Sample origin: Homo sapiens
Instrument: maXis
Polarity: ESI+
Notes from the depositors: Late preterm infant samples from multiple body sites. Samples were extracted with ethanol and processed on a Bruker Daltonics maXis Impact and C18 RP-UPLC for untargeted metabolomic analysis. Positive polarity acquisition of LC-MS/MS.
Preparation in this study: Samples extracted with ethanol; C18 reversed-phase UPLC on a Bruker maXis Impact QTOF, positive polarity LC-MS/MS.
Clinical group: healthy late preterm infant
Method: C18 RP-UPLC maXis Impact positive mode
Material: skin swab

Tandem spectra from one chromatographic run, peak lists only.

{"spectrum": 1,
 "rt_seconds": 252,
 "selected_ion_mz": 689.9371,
 "mz_values": [89.0620, 133.0912, 144.0832, 177.1181, 221.1510, 232.1410, 349.1765, 351.2239],
 "intensity_values": [36, 100, 37, 26, 18, 18, 21, 15]}

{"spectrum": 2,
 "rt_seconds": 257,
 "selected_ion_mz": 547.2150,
 "mz_values": [233.0886, 337.1178, 338.1219, 339.1292],
 "intensity_values": [16, 100, 21, 3]}

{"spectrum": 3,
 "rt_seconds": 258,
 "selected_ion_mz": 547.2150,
 "mz_values": [233.0878, 337.1178, 338.1223, 339.1252],
 "intensity_values": [21, 100, 23, 5]}

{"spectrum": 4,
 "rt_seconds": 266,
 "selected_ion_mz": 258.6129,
 "mz_values": [56.9687, 95.0519, 105.0372, 106.0421, 160.9978, 163.0823, 179.0110, 197.0194, 215.0309, 216.0373],
 "intensity_values": [5, 5, 100, 9, 6, 47, 12, 29, 47, 5]}

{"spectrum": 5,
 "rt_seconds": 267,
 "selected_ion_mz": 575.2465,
 "mz_values": [261.1199, 262.1221, 337.1179, 338.1200, 339.1256, 365.1493],
 "intensity_values": [36, 3, 100, 17, 3, 11]}

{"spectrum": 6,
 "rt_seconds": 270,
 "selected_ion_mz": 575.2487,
 "mz_values": [261.1201, 262.1255, 337.1186, 338.1216],
 "intensity_values": [39, 7, 100, 19]}

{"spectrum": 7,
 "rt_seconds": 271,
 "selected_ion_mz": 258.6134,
 "mz_values": [95.0529, 105.0373, 106.0411, 160.9973, 163.0818, 164.0847, 179.0088, 197.0200, 198.0231, 211.0354, 215.0312, 216.0354, 229.0480, 233.0431],
 "intensity_values": [3, 100, 10, 13, 37, 7, 30, 54, 5, 5, 82, 7, 4, 4]}

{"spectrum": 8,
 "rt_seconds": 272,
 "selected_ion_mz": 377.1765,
 "mz_values": [105.0373, 160.9983, 163.0821, 179.0087, 191.0672, 197.0204, 209.0779, 215.0313, 233.0419, 258.1116, 259.1149, 295.0969, 313.1079, 314.1117],
 "intensity_values": [22, 4, 3, 9, 6, 19, 6, 30, 3, 100, 4, 15, 22, 4]}

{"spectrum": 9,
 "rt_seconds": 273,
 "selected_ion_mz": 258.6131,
 "mz_values": [95.0514, 105.0371, 106.0400, 133.0202, 149.0192, 160.9968, 163.0819, 164.0867, 179.0082, 191.0669, 197.0201, 198.0239, 211.0357, 215.0309, 216.0341, 229.0466, 233.0435],
 "intensity_values": [6, 100, 10, 3, 3, 10, 40, 4, 24, 3, 51, 4, 8, 76, 10, 5, 5]}

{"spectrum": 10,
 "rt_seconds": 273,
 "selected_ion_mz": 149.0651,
 "mz_values": [77.0401, 95.0527, 105.0378, 106.0378, 106.0514, 149.0671],
 "intensity_values": [12, 18, 100, 6, 6, 17]}

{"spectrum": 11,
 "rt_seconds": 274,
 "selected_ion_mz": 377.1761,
 "mz_values": [105.0368, 106.0403, 157.0614, 160.9957, 163.0821, 173.0575, 179.0083, 191.0679, 197.0201, 197.0906, 209.0772, 215.0317, 216.0329, 258.1115, 259.1131, 295.0977, 313.1081, 314.1147],
 "intensity_values": [24, 3, 3, 4, 4, 5, 16, 5, 24, 5, 9, 42, 3, 100, 4, 17, 22, 4]}

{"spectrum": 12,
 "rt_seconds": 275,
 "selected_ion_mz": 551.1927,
 "mz_values": [160.9958, 179.0086, 197.0205, 215.0316, 237.0538, 255.0644, 261.1217, 277.0892, 295.0974, 296.1026, 313.0652, 313.1084, 314.1120, 331.0746, 332.0792, 333.0713, 399.1316, 515.2139],
 "intensity_values": [7, 12, 30, 49, 4, 9, 4, 8, 60, 8, 14, 87, 13, 100, 14, 30, 4, 10]}

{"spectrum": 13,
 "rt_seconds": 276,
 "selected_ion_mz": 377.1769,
 "mz_values": [105.0373, 145.0751, 160.9975, 179.0090, 191.0674, 197.0206, 197.0918, 206.0969, 209.0775, 215.0318, 216.0345, 233.0445, 258.1118, 259.1157, 277.0876, 295.0975, 296.1007, 313.1090],
 "intensity_values": [15, 7, 7, 17, 9, 36, 21, 11, 10, 57, 5, 4, 100, 5, 9, 42, 6, 27]}

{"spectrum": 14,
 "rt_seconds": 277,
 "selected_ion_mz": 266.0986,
 "mz_values": [105.0378, 130.9837, 132.9797, 146.9800, 148.9949, 150.9902, 151.9887, 163.0820, 167.0037, 169.0016, 170.0054, 191.0227, 194.9813, 200.9947, 209.0342, 212.9948, 231.0037, 253.0267],
 "intensity_values": [65, 13, 8, 7, 14, 100, 7, 9, 7, 49, 7, 9, 7, 9, 30, 31, 15, 31]}

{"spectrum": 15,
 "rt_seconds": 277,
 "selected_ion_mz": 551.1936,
 "mz_values": [160.9981, 179.0095, 197.0207, 215.0314, 237.0526, 255.0636, 277.0868, 295.0972, 296.1013, 313.0673, 313.1091, 314.1134, 315.0615, 331.0757, 332.0804, 333.0731, 399.1258, 515.2162],
 "intensity_values": [4, 13, 22, 47, 3, 12, 11, 71, 9, 14, 86, 13, 5, 100, 14, 29, 4, 10]}

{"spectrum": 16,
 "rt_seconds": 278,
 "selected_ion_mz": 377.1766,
 "mz_values": [105.0375, 145.0757, 160.9968, 179.0089, 191.0672, 197.0198, 197.0917, 206.0963, 209.0759, 215.0313, 216.0349, 233.0430, 258.1123, 259.1156, 277.0851, 295.0970, 296.1013, 313.1088],
 "intensity_values": [21, 6, 9, 16, 8, 34, 22, 11, 11, 63, 6, 5, 100, 6, 6, 41, 6, 27]}

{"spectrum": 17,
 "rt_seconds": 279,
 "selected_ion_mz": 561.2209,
 "mz_values": [160.9951, 179.0089, 197.0203, 215.0322, 219.0643, 255.0640, 261.1203, 262.1240, 277.0865, 295.0963, 313.1068, 314.1119, 323.0921, 324.0961, 341.1042, 342.1083, 353.2487, 515.2078],
 "intensity_values": [3, 9, 19, 32, 4, 8, 17, 3, 5, 47, 49, 8, 100, 16, 89, 10, 4, 4]}

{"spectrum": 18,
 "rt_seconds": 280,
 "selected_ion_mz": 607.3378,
 "mz_values": [247.0937, 261.1182, 269.1146, 287.1281, 351.1978, 365.1489, 366.1539, 369.2093, 370.2106, 387.2195, 388.2238, 389.2266, 607.3353],
 "intensity_values": [4, 4, 3, 9, 10, 7, 8, 38, 7, 100, 19, 3, 7]}

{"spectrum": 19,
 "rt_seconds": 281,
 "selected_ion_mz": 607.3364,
 "mz_values": [247.0974, 261.1183, 269.1133, 287.1284, 351.1980, 365.1497, 366.1531, 367.1565, 369.2090, 370.2126, 387.2196, 388.2228, 389.2226, 607.3356],
 "intensity_values": [4, 5, 5, 9, 10, 6, 11, 3, 47, 11, 100, 20, 3, 7]}

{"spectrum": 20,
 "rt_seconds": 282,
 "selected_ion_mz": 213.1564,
 "mz_values": [81.0720, 95.0522, 105.0367, 106.0409, 107.0905, 149.0656, 150.0681],
 "intensity_values": [4, 6, 100, 14, 3, 58, 4]}

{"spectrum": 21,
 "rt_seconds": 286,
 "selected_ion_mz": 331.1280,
 "mz_values": [105.0357, 119.0881, 149.0643, 150.0682, 150.9889, 197.0172, 215.0317, 253.0256, 331.1281],
 "intensity_values": [27, 4, 100, 7, 5, 3, 7, 8, 61]}

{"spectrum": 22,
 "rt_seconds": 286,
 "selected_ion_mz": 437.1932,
 "mz_values": [175.1183, 235.1419, 317.1477, 377.1706, 435.1774, 437.1908],
 "intensity_values": [8, 16, 4, 13, 100, 9]}

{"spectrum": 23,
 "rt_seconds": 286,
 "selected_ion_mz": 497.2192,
 "mz_values": [117.0725, 175.1188, 259.1031, 260.1071, 261.1191, 262.1234, 317.1476, 377.1705, 437.1936, 497.2149],
 "intensity_values": [3, 4, 69, 11, 100, 12, 4, 9, 14, 15]}

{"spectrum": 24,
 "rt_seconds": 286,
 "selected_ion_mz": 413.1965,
 "mz_values": [105.0361, 131.0889, 133.1010, 149.0647, 150.0688, 159.0708, 175.1176, 215.0268, 235.1389, 261.1194, 269.1248, 296.1054, 351.1967, 369.2076, 387.2221],
 "intensity_values": [19, 6, 6, 100, 5, 6, 12, 7, 9, 11, 5, 4, 7, 7, 9]}

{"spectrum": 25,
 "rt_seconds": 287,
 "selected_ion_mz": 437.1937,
 "mz_values": [133.1068, 175.1191, 235.1410, 236.1426, 317.1469, 377.1717, 435.1773, 437.1907],
 "intensity_values": [3, 15, 16, 3, 6, 19, 100, 10]}

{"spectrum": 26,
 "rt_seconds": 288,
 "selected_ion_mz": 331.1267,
 "mz_values": [105.0362, 149.0644, 150.0681, 215.0328, 253.0248, 331.1274],
 "intensity_values": [30, 100, 14, 7, 3, 19]}

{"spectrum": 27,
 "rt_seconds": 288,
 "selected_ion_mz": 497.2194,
 "mz_values": [117.0743, 175.1182, 259.1033, 260.1079, 261.1191, 262.1224, 317.1449, 377.1707, 437.1940, 438.1966, 497.2178],
 "intensity_values": [3, 5, 61, 8, 100, 13, 4, 9, 13, 5, 13]}

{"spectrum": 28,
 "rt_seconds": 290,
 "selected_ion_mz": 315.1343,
 "mz_values": [105.0352, 149.0649, 150.0677, 197.0176, 209.0656, 215.0298],
 "intensity_values": [26, 100, 10, 4, 3, 5]}

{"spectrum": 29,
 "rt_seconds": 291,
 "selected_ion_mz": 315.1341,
 "mz_values": [105.0371, 149.0646, 150.0675, 153.0734, 181.0698, 209.0668, 210.0715, 215.0276, 253.0972],
 "intensity_values": [28, 100, 11, 6, 4, 27, 4, 5, 8]}

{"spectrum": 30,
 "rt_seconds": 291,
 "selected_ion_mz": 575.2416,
 "mz_values": [259.1014, 261.1190, 262.1208, 337.1166, 338.1218, 365.1478, 366.1486],
 "intensity_values": [10, 61, 7, 100, 21, 16, 4]}

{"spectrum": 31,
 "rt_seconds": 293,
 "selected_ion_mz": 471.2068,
 "mz_values": [227.0753, 233.0862, 234.0864, 245.0776, 259.1015, 260.1092, 261.1194, 262.1214, 263.0907, 301.1044, 302.1084, 319.1166, 471.2042],
 "intensity_values": [3, 30, 4, 10, 16, 5, 100, 11, 15, 10, 3, 5, 16]}

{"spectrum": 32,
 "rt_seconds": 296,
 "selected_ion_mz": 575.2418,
 "mz_values": [261.1180, 262.1224, 337.0662, 337.1166, 338.1201, 339.1220, 365.1482, 366.1502],
 "intensity_values": [48, 7, 4, 100, 18, 4, 20, 5]}

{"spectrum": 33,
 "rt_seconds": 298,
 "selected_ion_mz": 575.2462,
 "mz_values": [233.0866, 261.1183, 262.1217, 285.1086, 337.1159, 338.1198, 339.1234, 365.1473, 366.1504, 367.1280],
 "intensity_values": [3, 50, 8, 4, 100, 24, 3, 23, 4, 6]}

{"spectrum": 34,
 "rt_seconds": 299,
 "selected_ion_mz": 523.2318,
 "mz_values": [117.0736, 135.0870, 143.0896, 197.0171, 201.1342, 215.0334, 223.1182, 283.1412, 285.0771, 295.0960, 313.1087, 331.0729, 343.1636, 403.1833, 463.2092, 464.2146, 521.3244, 523.2317],
 "intensity_values": [11, 6, 14, 11, 18, 7, 6, 12, 10, 13, 23, 10, 13, 25, 78, 16, 13, 100]}

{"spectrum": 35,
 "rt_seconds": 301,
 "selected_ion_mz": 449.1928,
 "mz_values": [147.1213, 160.9990, 163.0798, 197.0182, 215.0322, 233.0900, 333.1061, 334.1114, 447.2470, 449.1919],
 "intensity_values": [2, 2, 2, 2, 6, 4, 14, 3, 2, 100]}

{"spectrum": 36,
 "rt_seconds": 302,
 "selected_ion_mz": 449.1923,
 "mz_values": [105.0369, 149.0629, 197.0168, 203.1299, 215.0296, 227.1383, 233.0892, 245.1459, 247.0916, 261.1227, 327.1547, 333.1049, 334.1126, 351.2272, 447.2500, 449.1921],
 "intensity_values": [2, 1, 1, 1, 2, 1, 2, 1, 1, 1, 2, 22, 6, 1, 2, 100]}

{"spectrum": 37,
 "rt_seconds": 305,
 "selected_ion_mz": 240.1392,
 "mz_values": [77.0401, 95.0514, 105.0366, 106.0391, 163.0801],
 "intensity_values": [4, 10, 100, 7, 23]}

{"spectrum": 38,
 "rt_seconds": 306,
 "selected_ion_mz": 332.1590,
 "mz_values": [105.0364, 121.0316, 122.0334, 149.0641, 150.0664, 165.0599, 166.0628],
 "intensity_values": [27, 73, 5, 100, 9, 70, 8]}

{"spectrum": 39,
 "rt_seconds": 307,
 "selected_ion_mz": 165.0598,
 "mz_values": [77.0388, 84.9628, 95.0496, 105.0374, 106.0500, 111.0472, 121.0323, 122.0374, 165.0621],
 "intensity_values": [10, 5, 12, 43, 5, 7, 100, 8, 6]}

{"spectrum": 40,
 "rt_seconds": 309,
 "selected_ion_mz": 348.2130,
 "mz_values": [105.0370, 113.0624, 121.0307, 122.0324, 149.0645, 150.0646, 165.0594, 166.0608, 197.0168, 285.0764],
 "intensity_values": [15, 100, 57, 5, 55, 5, 70, 11, 6, 4]}

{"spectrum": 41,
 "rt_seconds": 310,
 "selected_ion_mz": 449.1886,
 "mz_values": [83.0513, 105.0329, 149.0270, 149.0636, 175.0239, 215.0319, 229.0750, 230.0779, 285.0724, 327.1531, 337.0336, 338.0379, 355.0515, 393.0987, 394.1036, 447.1826, 447.2760, 449.1908],
 "intensity_values": [5, 15, 16, 65, 6, 10, 17, 4, 8, 14, 67, 10, 5, 46, 8, 6, 5, 100]}

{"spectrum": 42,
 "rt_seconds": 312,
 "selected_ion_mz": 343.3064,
 "mz_values": [105.0375, 163.0810, 183.1801, 240.2393, 241.2431],
 "intensity_values": [9, 11, 5, 100, 16]}

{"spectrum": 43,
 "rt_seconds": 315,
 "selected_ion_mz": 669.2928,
 "mz_values": [169.1049, 185.1352, 227.1523, 287.1723, 337.1146, 338.1178, 353.1088, 354.1128, 355.1180, 369.1770, 429.2025, 489.2216, 549.2454, 550.2468, 609.2692, 610.2719, 611.2754, 669.2902],
 "intensity_values": [6, 4, 15, 8, 64, 13, 100, 21, 4, 7, 8, 14, 27, 8, 56, 20, 4, 76]}

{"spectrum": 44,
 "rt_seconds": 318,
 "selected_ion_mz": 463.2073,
 "mz_values": [105.0349, 149.0659, 233.0877, 347.1190, 348.1249, 409.1715, 461.2210, 461.2692, 463.2069],
 "intensity_values": [2, 3, 4, 12, 2, 2, 2, 3, 100]}

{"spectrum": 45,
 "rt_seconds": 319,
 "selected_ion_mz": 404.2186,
 "mz_values": [81.0330, 83.0507, 85.0293, 93.0726, 105.0721, 106.0770, 111.0482, 119.0524, 121.0679, 122.0702, 129.0562, 147.0710, 149.0600, 163.0807],
 "intensity_values": [3, 6, 5, 18, 100, 6, 11, 8, 98, 11, 12, 6, 3, 4]}

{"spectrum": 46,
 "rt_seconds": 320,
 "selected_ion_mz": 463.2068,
 "mz_values": [149.0654, 215.0265, 233.0874, 261.1206, 341.1693, 347.1205, 348.1229, 461.2264, 461.3002, 463.2066],
 "intensity_values": [2, 1, 2, 1, 1, 21, 4, 2, 1, 100]}

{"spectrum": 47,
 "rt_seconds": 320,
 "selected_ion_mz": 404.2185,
 "mz_values": [85.0284, 93.0744, 105.0510, 105.0727, 106.0773, 121.0679, 129.0571, 147.0617, 149.0631, 267.1260],
 "intensity_values": [4, 6, 6, 100, 7, 71, 11, 6, 12, 4]}

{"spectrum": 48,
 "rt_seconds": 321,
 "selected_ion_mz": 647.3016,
 "mz_values": [227.1500, 261.1167, 337.1138, 409.1735, 410.1764, 411.1806],
 "intensity_values": [5, 7, 18, 100, 23, 6]}

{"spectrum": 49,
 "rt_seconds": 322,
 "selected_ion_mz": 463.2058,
 "mz_values": [105.0348, 105.0719, 149.0615, 163.0792, 233.0852, 243.0908, 261.1211, 347.1205, 348.1241, 463.2069],
 "intensity_values": [1, 1, 1, 2, 5, 5, 1, 19, 4, 100]}

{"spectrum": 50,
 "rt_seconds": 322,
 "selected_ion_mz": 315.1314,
 "mz_values": [105.0353, 149.0636, 150.0666, 215.0282],
 "intensity_values": [33, 100, 15, 4]}

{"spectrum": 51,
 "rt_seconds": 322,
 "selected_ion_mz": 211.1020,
 "mz_values": [95.0506, 105.0361, 106.0397, 149.0637, 150.0681],
 "intensity_values": [10, 100, 10, 65, 3]}

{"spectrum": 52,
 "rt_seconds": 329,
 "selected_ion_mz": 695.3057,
 "mz_values": [131.0919, 253.1658, 254.1699, 335.1692, 365.1503, 371.2231, 389.2327, 395.1964, 409.1711, 455.2169, 515.2299, 516.2483, 575.2612, 576.2698, 635.2845, 636.2884, 693.4327, 695.3040],
 "intensity_values": [4, 17, 6, 4, 3, 3, 3, 4, 3, 7, 7, 4, 21, 5, 40, 18, 3, 100]}

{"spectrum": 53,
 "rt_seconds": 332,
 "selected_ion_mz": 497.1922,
 "mz_values": [215.0309, 233.0853, 261.1171, 262.1158, 285.0680, 303.0360, 381.1060, 495.2094, 497.1894],
 "intensity_values": [6, 13, 56, 10, 6, 5, 15, 8, 100]}

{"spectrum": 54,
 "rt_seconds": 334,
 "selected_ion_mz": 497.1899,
 "mz_values": [129.0552, 149.0650, 179.0066, 215.0274, 233.0846, 261.1165, 262.1175, 267.0555, 277.0770, 285.0695, 303.0406, 317.1072, 381.1074, 495.1988, 497.1894],
 "intensity_values": [6, 5, 3, 6, 5, 41, 5, 7, 12, 3, 3, 3, 6, 6, 100]}

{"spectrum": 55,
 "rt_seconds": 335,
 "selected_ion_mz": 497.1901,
 "mz_values": [89.0682, 197.0201, 215.0267, 233.0863, 261.0850, 261.1177, 277.0749, 285.0758, 303.0410, 375.1478, 381.1047, 382.1063, 495.3048, 497.1899],
 "intensity_values": [2, 2, 3, 9, 2, 21, 2, 3, 2, 3, 9, 2, 2, 100]}

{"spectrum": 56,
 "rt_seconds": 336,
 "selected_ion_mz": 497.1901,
 "mz_values": [149.0646, 197.0204, 215.0272, 233.0851, 234.0900, 261.1168, 262.1185, 277.0771, 285.0693, 353.2125, 381.1014, 382.1082, 495.3316, 497.1895],
 "intensity_values": [1, 2, 2, 9, 2, 13, 1, 1, 2, 1, 7, 2, 1, 100]}

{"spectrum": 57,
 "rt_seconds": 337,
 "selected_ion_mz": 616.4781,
 "mz_values": [175.1371, 233.0852, 261.1178, 303.1249, 307.1050, 337.1156, 379.1248, 379.1606, 380.1246, 381.1402, 393.9792, 409.1726, 476.0119, 477.9964, 540.0175, 558.0259, 613.3157, 614.3079],
 "intensity_values": [25, 29, 38, 23, 19, 50, 34, 30, 16, 20, 15, 100, 21, 32, 85, 40, 50, 15]}

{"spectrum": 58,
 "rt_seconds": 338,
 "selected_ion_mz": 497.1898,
 "mz_values": [105.0340, 149.0649, 157.0871, 233.0542, 233.0837, 234.0879, 261.1173, 262.1164, 267.0601, 285.0716, 305.1055, 375.1491, 381.1028, 382.1078, 495.2987, 497.1882],
 "intensity_values": [1, 1, 1, 1, 13, 2, 13, 1, 2, 2, 2, 1, 13, 3, 1, 100]}

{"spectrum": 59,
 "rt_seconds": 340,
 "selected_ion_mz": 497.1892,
 "mz_values": [233.0842, 234.0874, 261.1150, 277.0740, 305.1054, 381.1029, 382.1075, 383.1108, 497.1890],
 "intensity_values": [36, 4, 4, 2, 2, 33, 7, 1, 100]}

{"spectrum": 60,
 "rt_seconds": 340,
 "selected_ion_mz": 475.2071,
 "mz_values": [105.0358, 106.0362, 149.0246, 149.0622, 150.0686, 161.0439, 163.0781, 233.0824, 257.1060, 261.1154, 262.1204, 355.1821, 361.1339, 362.1371, 415.1915, 473.3116, 475.2107],
 "intensity_values": [15, 4, 6, 100, 9, 5, 14, 9, 5, 9, 5, 10, 8, 4, 6, 6, 5]}

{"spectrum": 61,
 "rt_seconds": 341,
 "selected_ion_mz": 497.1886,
 "mz_values": [129.0555, 133.0887, 149.0652, 161.0408, 163.0770, 233.0843, 234.0870, 261.1166, 262.1185, 277.0747, 278.0797, 285.0716, 305.1056, 375.1508, 381.1035, 382.1056, 383.1067, 497.1886],
 "intensity_values": [5, 1, 1, 1, 2, 19, 2, 6, 1, 14, 3, 1, 1, 5, 17, 6, 1, 100]}

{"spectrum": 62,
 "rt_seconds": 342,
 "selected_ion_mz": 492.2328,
 "mz_values": [105.0335, 129.0553, 149.0287, 149.0628, 150.0661, 163.0796, 164.0853, 233.0838, 277.0736, 375.1458, 381.1077],
 "intensity_values": [25, 18, 29, 100, 10, 57, 13, 61, 42, 13, 29]}

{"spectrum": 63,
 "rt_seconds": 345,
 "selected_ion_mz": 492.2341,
 "mz_values": [105.0377, 129.0571, 149.0271, 149.0631, 163.0783, 215.0264, 233.0832, 243.0629, 261.1185, 267.0593, 277.0755, 285.0714, 375.1485, 381.0963, 437.1952, 489.2886],
 "intensity_values": [43, 34, 41, 75, 95, 19, 28, 12, 17, 13, 100, 26, 29, 18, 13, 20]}

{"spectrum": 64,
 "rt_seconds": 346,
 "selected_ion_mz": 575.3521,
 "mz_values": [125.0972, 171.1044, 189.1105, 227.1333, 245.1426, 261.0769, 261.1165, 262.1174, 335.2215, 337.1117, 338.1165, 339.1199, 365.1435, 366.1531, 369.2346, 387.2409, 388.2549, 397.3154],
 "intensity_values": [7, 7, 5, 14, 4, 7, 64, 13, 5, 100, 20, 5, 37, 12, 5, 8, 4, 20]}

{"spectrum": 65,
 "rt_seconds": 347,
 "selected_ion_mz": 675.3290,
 "mz_values": [337.1116, 365.1428, 437.2023, 438.2074, 439.2085],
 "intensity_values": [6, 14, 100, 25, 6]}

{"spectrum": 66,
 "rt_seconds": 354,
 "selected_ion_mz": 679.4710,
 "mz_values": [163.0807, 335.2220, 337.1121, 338.1155, 341.2044, 351.1662, 363.1258, 364.1320, 365.1436, 366.1476, 367.1670, 367.2183, 381.1418, 437.2002, 438.2077, 439.2067, 677.4539, 679.4708],
 "intensity_values": [1, 2, 13, 3, 1, 1, 4, 1, 24, 6, 2, 3, 2, 5, 4, 2, 1, 100]}

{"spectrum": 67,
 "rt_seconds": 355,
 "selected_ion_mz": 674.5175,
 "mz_values": [117.0928, 163.0769, 175.1361, 337.1115, 359.1926, 363.1266, 365.1418, 437.2013, 438.2045, 439.2082],
 "intensity_values": [28, 17, 34, 45, 18, 27, 69, 100, 25, 11]}

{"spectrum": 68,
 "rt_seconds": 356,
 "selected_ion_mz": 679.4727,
 "mz_values": [243.1061, 335.2284, 337.1115, 338.1159, 363.1300, 365.1428, 365.2324, 366.1031, 366.1456, 367.1588, 367.2169, 368.2183, 381.1375, 438.2003, 677.3660, 677.4020, 677.4485, 679.4711],
 "intensity_values": [1, 2, 13, 4, 2, 26, 2, 1, 5, 2, 4, 1, 3, 2, 2, 2, 2, 100]}

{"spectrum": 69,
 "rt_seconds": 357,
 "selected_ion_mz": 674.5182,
 "mz_values": [117.0927, 175.1373, 335.2311, 337.1104, 338.1124, 359.2275, 363.1288, 365.1453, 437.1974],
 "intensity_values": [33, 21, 13, 68, 10, 12, 47, 100, 17]}

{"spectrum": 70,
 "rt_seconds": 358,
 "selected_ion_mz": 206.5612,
 "mz_values": [56.9664, 77.0365, 95.0493, 105.0363, 117.0044, 150.9847, 160.9939, 168.9947, 179.0036, 184.0093, 197.0168],
 "intensity_values": [7, 8, 17, 100, 18, 23, 18, 8, 53, 6, 97]}

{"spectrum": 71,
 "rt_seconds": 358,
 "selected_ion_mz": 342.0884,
 "mz_values": [95.0495, 105.0348, 106.0383, 149.0618, 150.0656, 150.9867, 153.9943, 168.9975, 177.0032, 194.9790, 195.0132, 212.9887, 220.9953, 231.0005, 239.0044, 265.0137, 283.0318, 285.0340],
 "intensity_values": [7, 100, 9, 83, 6, 22, 5, 11, 5, 5, 15, 19, 5, 7, 25, 7, 26, 6]}

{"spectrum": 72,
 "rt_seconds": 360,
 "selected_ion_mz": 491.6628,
 "mz_values": [105.0347, 149.0618, 150.0654, 179.0047, 197.0156, 215.0267, 267.0590, 285.0692, 334.1017, 335.1044, 345.0710, 371.0864, 389.0971, 475.1139, 476.1169],
 "intensity_values": [30, 54, 5, 3, 6, 10, 6, 8, 100, 14, 3, 12, 9, 28, 8]}

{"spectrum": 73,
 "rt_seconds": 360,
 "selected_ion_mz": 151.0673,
 "mz_values": [77.0390, 95.0499, 96.0531, 105.0364, 106.0393, 149.0618],
 "intensity_values": [20, 32, 4, 100, 15, 19]}

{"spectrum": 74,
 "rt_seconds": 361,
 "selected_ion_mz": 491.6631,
 "mz_values": [105.0345, 149.0618, 150.0653, 179.0049, 197.0156, 215.0269, 267.0584, 285.0691, 334.1017, 335.1042, 345.0703, 371.0869, 389.0966, 475.1140, 476.1172],
 "intensity_values": [32, 56, 6, 4, 6, 11, 6, 8, 100, 12, 3, 13, 9, 28, 9]}
